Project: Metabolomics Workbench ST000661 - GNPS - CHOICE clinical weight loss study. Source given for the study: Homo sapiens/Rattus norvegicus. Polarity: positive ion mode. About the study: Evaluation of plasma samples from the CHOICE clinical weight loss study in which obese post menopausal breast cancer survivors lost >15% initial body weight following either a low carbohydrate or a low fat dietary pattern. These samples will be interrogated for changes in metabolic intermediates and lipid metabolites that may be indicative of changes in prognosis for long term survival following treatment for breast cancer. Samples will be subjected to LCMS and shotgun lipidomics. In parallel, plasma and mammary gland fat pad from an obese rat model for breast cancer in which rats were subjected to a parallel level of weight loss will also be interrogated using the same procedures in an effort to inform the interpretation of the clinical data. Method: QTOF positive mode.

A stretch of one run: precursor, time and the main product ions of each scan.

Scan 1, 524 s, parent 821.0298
mz 239.0009 intens 4
mz 393.0371 intens 9
mz 433.0194 intens 9
mz 450.9781 intens 9
mz 521.4211 intens 9
mz 584.9407 intens 5
mz 609.0485 intens 5
mz 626.9964 intens 100
mz 803.0602 intens 15
mz 821.0311 intens 21

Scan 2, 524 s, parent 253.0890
mz 59.0642 intens 40
mz 88.9374 intens 4
mz 114.9530 intens 4
mz 116.9686 intens 77
mz 134.9789 intens 6
mz 152.9902 intens 3
mz 195.0366 intens 100
mz 253.0903 intens 7

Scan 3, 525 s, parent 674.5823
mz 674.3322 intens 5
mz 674.3532 intens 5
mz 674.3834 intens 11
mz 674.5825 intens 35
mz 674.6221 intens 100
mz 674.6529 intens 36

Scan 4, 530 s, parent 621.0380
mz 232.9818 intens 11
mz 266.2852 intens 13
mz 324.9061 intens 19
mz 354.3725 intens 5
mz 427.0127 intens 86
mz 445.0151 intens 5
mz 561.0160 intens 3
mz 602.6211 intens 13
mz 603.0278 intens 51
mz 621.0386 intens 100

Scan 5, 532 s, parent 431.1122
mz 116.9687 intens 19
mz 134.9793 intens 4
mz 195.0359 intens 67
mz 237.0827 intens 100
mz 431.1102 intens 7

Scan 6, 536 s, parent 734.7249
mz 184.0731 intens 96
mz 437.3637 intens 40
mz 463.3774 intens 100
mz 517.4108 intens 18
mz 517.4502 intens 18
mz 553.3619 intens 19
mz 573.4927 intens 26
mz 601.5151 intens 33
mz 633.6412 intens 91
mz 674.6525 intens 42

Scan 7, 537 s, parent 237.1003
mz 88.9374 intens 6
mz 114.9522 intens 6
mz 116.9693 intens 100
mz 134.9794 intens 7
mz 152.9894 intens 3
mz 195.0363 intens 79

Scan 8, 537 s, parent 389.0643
mz 116.9687 intens 36
mz 134.9791 intens 5
mz 152.9889 intens 3
mz 195.0363 intens 100
mz 371.0540 intens 17
mz 389.0657 intens 5

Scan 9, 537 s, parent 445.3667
mz 69.0691 intens 4
mz 116.9682 intens 18
mz 139.0715 intens 6
mz 147.0649 intens 6
mz 151.0803 intens 8
mz 168.0665 intens 8
mz 195.0380 intens 20
mz 341.0134 intens 18
mz 429.0900 intens 13
mz 445.3728 intens 100

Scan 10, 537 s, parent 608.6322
mz 268.3003 intens 48
mz 286.3108 intens 3
mz 340.3603 intens 9
mz 590.6172 intens 48
mz 590.6407 intens 4
mz 608.6306 intens 100

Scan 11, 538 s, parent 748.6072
mz 184.0753 intens 2
mz 432.3455 intens 3
mz 432.3651 intens 5
mz 461.2921 intens 6
mz 748.6156 intens 100

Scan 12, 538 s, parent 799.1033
mz 217.0183 intens 51
mz 411.0452 intens 100
mz 587.0500 intens 19
mz 605.0145 intens 2
mz 605.0693 intens 23
mz 781.0859 intens 7
mz 799.0972 intens 5
